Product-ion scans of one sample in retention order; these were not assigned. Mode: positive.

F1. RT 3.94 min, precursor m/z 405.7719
ms2 = [(89.057,306),(101.058,388),(131.070,415),(133.061,214),(133.083,1000),(138.097,235),(146.091,226),(147.100,371),(153.097,226),(168.106,213),(177.110,588),(191.125,301),(195.112,274),(213.144,240),(224.131,274),(235.154,328),(253.149,214),(279.174,202)]

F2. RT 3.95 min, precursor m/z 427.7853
ms2 = [(89.057,1000),(103.074,672),(109.073,230),(133.084,801),(147.099,254),(175.109,229),(177.110,606),(191.125,492),(205.140,247),(206.138,270),(213.139,204),(220.146,347),(235.155,370),(239.153,202),(257.164,311),(279.181,264),(293.192,235),(381.253,182)]

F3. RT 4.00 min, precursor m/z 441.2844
ms2 = [(89.058,424),(101.056,170),(102.066,226),(103.074,279),(117.090,193),(133.084,1000),(147.097,237),(153.100,180),(162.106,166),(175.115,271),(177.110,460),(178.118,165),(182.120,232),(184.119,180),(191.127,512),(221.136,331),(228.149,345),(235.155,248)]

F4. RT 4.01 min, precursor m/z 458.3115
ms2 = [(87.043,185),(89.058,332),(129.089,182),(133.083,1000),(147.101,502),(175.098,163),(177.111,602),(183.117,153),(184.117,188),(191.127,161),(213.141,142),(235.157,236),(242.170,156),(244.170,153),(246.149,165),(257.183,138),(283.166,253),(452.282,271)]

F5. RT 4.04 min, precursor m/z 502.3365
ms2 = [(89.056,159),(103.074,216),(133.084,1000),(147.099,295),(177.109,651),(191.125,435),(213.140,167),(221.136,198),(224.127,163),(235.154,364),(257.168,173),(261.149,201),(268.153,244),(279.174,200),(493.824,401),(494.333,264),(494.822,164),(496.303,172)]

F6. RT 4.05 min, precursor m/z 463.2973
ms2 = [(89.057,222),(101.058,113),(116.082,106),(133.083,1000),(153.099,163),(160.108,99),(173.116,131),(177.112,166),(178.064,132),(191.129,113),(194.121,104),(228.144,171),(235.149,345),(237.081,114),(314.714,99),(441.909,141),(461.264,99),(461.717,105)]

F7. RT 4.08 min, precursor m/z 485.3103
ms2 = [(85.028,238),(89.059,283),(102.067,248),(109.062,147),(129.089,159),(131.097,109),(133.084,1000),(138.089,128),(145.045,174),(163.058,815),(175.091,156),(177.111,400),(235.152,214),(295.204,165),(307.213,186),(325.108,223),(355.892,123),(469.336,119)]

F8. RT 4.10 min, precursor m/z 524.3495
ms2 = [(117.091,188),(133.082,387),(134.086,337),(147.098,371),(177.110,1000),(180.106,171),(195.116,208),(221.135,203),(235.152,173),(246.139,179),(280.688,331),(297.185,172),(309.188,201),(336.671,171),(388.243,231),(509.287,221),(515.835,447),(518.313,208)]

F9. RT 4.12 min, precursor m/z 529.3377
ms2 = [(89.056,228),(102.065,152),(103.073,247),(129.090,136),(133.083,771),(134.086,244),(147.103,162),(161.113,153),(173.117,255),(175.090,188),(175.126,129),(177.105,213),(221.133,152),(242.159,167),(249.169,168),(254.135,150),(268.162,154),(529.343,1000)]

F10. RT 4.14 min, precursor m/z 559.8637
ms2 = [(87.045,138),(89.057,270),(90.060,118),(117.088,128),(133.084,1000),(147.100,264),(151.085,123),(161.113,182),(176.098,138),(177.111,956),(191.121,227),(221.132,201),(235.152,168),(257.164,139),(283.176,169),(309.183,138),(415.259,149),(556.315,150)]

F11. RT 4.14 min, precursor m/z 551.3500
ms2 = [(87.058,116),(89.059,316),(103.081,179),(117.089,214),(124.078,160),(131.069,169),(133.085,1000),(134.088,229),(146.099,117),(147.102,231),(155.093,190),(168.104,347),(177.109,262),(228.149,163),(230.142,124),(235.156,120),(548.312,119),(549.338,227)]

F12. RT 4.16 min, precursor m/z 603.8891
ms2 = [(87.041,95),(89.057,339),(129.090,134),(131.068,87),(131.089,125),(132.069,88),(133.083,1000),(147.099,131),(161.114,132),(177.109,453),(191.128,127),(221.135,138),(235.153,193),(265.162,141),(279.177,107),(281.189,114),(323.206,103),(367.230,157)]

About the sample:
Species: Homo sapiens
MS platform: maXis
Preparation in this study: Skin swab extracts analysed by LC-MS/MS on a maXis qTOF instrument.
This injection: material: skin swab extract
Data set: skin swabs
Accession: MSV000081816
